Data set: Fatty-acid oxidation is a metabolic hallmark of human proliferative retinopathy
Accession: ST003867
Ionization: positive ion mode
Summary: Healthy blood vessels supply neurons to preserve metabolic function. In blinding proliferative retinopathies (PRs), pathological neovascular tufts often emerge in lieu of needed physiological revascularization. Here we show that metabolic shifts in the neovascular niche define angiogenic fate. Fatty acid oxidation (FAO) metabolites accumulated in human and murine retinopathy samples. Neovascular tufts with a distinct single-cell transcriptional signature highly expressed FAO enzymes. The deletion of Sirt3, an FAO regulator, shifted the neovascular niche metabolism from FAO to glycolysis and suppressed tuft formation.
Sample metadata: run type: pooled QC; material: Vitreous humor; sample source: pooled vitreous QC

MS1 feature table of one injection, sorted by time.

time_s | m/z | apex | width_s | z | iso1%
569 | 231.065 | 2.5e5 | 6 | - | -
569 | 269.019 | 2.2e5 | 7 | - | -
569 | 214.084 | 9.8e4 | 11 | - | -
569 | 129.102 | 1.5e6 | 4 | 1 | 6
569 | 191.077 | 1.0e6 | 5 | 1 | 6
569 | 347.137 | 4.3e5 | 4 | 1 | 11
569 | 207.051 | 1.3e5 | 5 | - | -
569 | 131.083 | 1.0e5 | 5 | - | -
569 | 353.147 | 1.0e5 | 5 | - | -
570 | 247.037 | 3.1e5 | 7 | - | -
570 | 242.058 | 2.9e5 | 7 | - | -
570 | 369.119 | 2.2e5 | 4 | - | -
570 | 331.165 | 1.7e5 | 5 | - | -
570 | 132.077 | 1.5e5 | 8 | - | -
570 | 101.107 | 1.1e5 | 5 | - | -
570 | 359.164 | 1.1e5 | 3 | - | -
570 | 217.107 | 7.6e5 | 59 | - | -
570 | 215.139 | 1.6e5 | 16 | - | -
570 | 253.047 | 1.2e5 | 8 | - | -
571 | 189.134 | 7.6e5 | 5 | 1 | 7
571 | 226.086 | 9.5e4 | 7 | - | -
572 | 110.071 | 9.4e5 | 10 | 1 | 5
572 | 523.855 | 2.4e5 | 6 | - | -
572 | 482.828 | 2.1e5 | 5 | - | -
572 | 500.839 | 2.1e5 | 6 | - | -
572 | 72.081 | 6.7e5 | 6 | 1 | 5
572 | 189.134 | 6.4e5 | 4 | 1 | 8
573 | 166.086 | 2.3e5 | 16 | - | -
573 | 89.107 | 1.1e5 | 5 | - | -
573 | 236.100 | 1.1e5 | 3 | - | -
573 | 178.059 | 8.0e5 | 10 | - | -
573 | 214.118 | 1.3e5 | 5 | - | -
575 | 214.084 | 1.0e5 | 10 | - | -
575 | 143.959 | 3.9e5 | 9 | - | -
576 | 135.101 | 5.8e5 | 86 | - | -
576 | 100.076 | 4.1e5 | 33 | - | -
576 | 166.086 | 4.3e5 | 4 | 1 | 10
577 | 217.107 | 7.2e5 | 19 | - | -
577 | 200.040 | 1.3e5 | 13 | - | -
578 | 216.085 | 6.7e5 | 140 | - | -
